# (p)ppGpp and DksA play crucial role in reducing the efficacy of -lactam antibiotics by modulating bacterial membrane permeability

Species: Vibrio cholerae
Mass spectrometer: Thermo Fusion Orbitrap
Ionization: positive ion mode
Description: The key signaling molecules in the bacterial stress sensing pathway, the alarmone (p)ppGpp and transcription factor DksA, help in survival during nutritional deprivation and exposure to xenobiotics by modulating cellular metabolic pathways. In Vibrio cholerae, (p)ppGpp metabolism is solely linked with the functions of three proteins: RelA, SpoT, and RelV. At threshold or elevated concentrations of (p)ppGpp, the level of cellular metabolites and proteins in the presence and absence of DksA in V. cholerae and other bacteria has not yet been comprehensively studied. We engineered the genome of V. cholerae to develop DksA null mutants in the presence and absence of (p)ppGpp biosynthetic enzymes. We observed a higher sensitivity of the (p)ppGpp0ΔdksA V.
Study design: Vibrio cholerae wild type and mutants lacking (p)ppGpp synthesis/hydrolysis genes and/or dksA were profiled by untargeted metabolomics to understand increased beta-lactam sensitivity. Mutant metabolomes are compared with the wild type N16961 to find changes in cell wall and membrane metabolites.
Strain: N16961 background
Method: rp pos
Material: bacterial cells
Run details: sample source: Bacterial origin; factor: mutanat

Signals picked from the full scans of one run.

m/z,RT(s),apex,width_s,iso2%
143.0816,215,4.6e3,25,-
442.3011,215,4.5e3,32,-
104.0344,215,3.8e3,18,-
120.9809,217,1.6e4,19,-
240.1652,217,8.4e3,85,-
681.1136,217,7.3e3,25,-
666.2830,217,6.7e3,7,-
285.2425,217,5.7e3,23,-
107.9669,217,5.7e3,23,-
431.0857,217,5.0e3,18,-
161.1326,217,4.9e3,25,-
115.0867,217,3.8e3,14,-
310.2071,219,6.4e3,159,-
276.1079,219,6.3e3,25,-
375.1019,219,6.3e3,12,-
177.0071,219,6.1e3,30,-
136.1050,219,5.1e3,71,-
161.1173,219,4.8e3,16,-
112.0839,219,4.7e3,18,-
280.0968,219,4.4e3,32,-
80.9480,219,4.2e3,27,-
179.1795,219,3.4e3,14,-
144.1101,219,3.2e3,11,-
535.1884,220,3.5e4,7,-
314.0918,220,2.1e4,7,-
453.2143,220,1.8e4,9,-
203.1642,220,6.9e3,138,-
237.1848,220,6.6e3,34,-
348.1596,220,6.2e3,28,-
373.0809,220,4.6e3,11,-
177.1274,220,4.5e3,16,-
234.0972,222,3.3e4,28,-
139.0754,222,2.3e4,260,-
225.2213,222,9.3e3,188,-
256.0792,222,8.4e3,25,-
115.0390,222,7.0e3,60,-
193.0288,222,6.1e3,64,-
250.2014,222,4.9e3,9,-
129.0547,224,4.9e4,7,-
165.0910,224,3.0e4,7,-
680.1101,224,2.4e4,41,-
184.0581,224,9.3e3,32,-
241.9541,224,5.4e3,25,-
172.1414,224,5.2e3,50,-
203.0162,224,4.9e3,41,-
173.0808,224,4.5e3,14,-
119.0704,224,4.0e3,19,-
378.0811,226,1.9e4,7,-
301.1411,226,1.6e4,87,-
318.1660,226,1.4e4,7,-
111.0442,226,1.0e4,16,-
158.1257,226,4.7e3,41,-
136.1203,226,4.1e3,16,-
198.9849,228,2.1e4,51,-
346.0548,228,1.7e4,18,-
276.1555,228,1.1e4,7,-
323.0988,228,9.6e3,12,-
140.0319,228,9.1e3,39,-
199.1329,228,6.7e3,145,-
526.6412,229,4.3e4,7,-
691.1025,229,8.6e3,35,-
121.0166,229,7.6e3,66,-
438.1175,231,7.4e3,12,-
83.0493,231,5.7e3,58,-
153.0538,233,4.9e4,11,-
430.1570,233,4.8e4,9,-
353.0406,233,4.7e4,9,-
385.0572,233,3.2e4,7,-
284.1583,233,3.1e4,5,-
153.0408,233,2.9e4,7,-
314.1459,233,2.2e4,7,-
356.1564,233,1.7e4,7,-
402.1622,233,1.2e4,12,-
347.1927,233,1.2e4,9,-
430.0884,233,7.5e3,51,-
161.0961,233,6.8e3,181,-
146.0812,233,6.0e3,216,-
141.0659,233,4.3e3,19,-
835.2714,235,4.8e4,7,-
400.0313,235,3.1e4,7,-
369.0129,235,3.1e4,7,-
565.3208,235,2.4e4,7,-
551.3055,235,1.5e4,7,-
337.0630,235,1.3e4,7,-
571.1533,235,1.1e4,7,-
382.1722,235,1.0e4,7,-
590.1360,235,8.5e3,7,-
381.1882,235,5.5e3,7,-
290.1710,236,3.3e4,9,-
589.1727,236,1.9e4,9,-
378.0810,238,3.7e4,7,-
387.1222,238,1.8e4,7,-
308.0473,238,6.7e3,9,-
666.2829,240,4.3e4,5,-
320.1817,240,1.2e4,9,-
449.1213,240,5.5e3,9,-
180.1019,240,5.0e3,18,-
165.1638,240,4.5e3,14,-
179.1062,240,4.3e3,9,-
123.0441,240,4.3e3,46,-
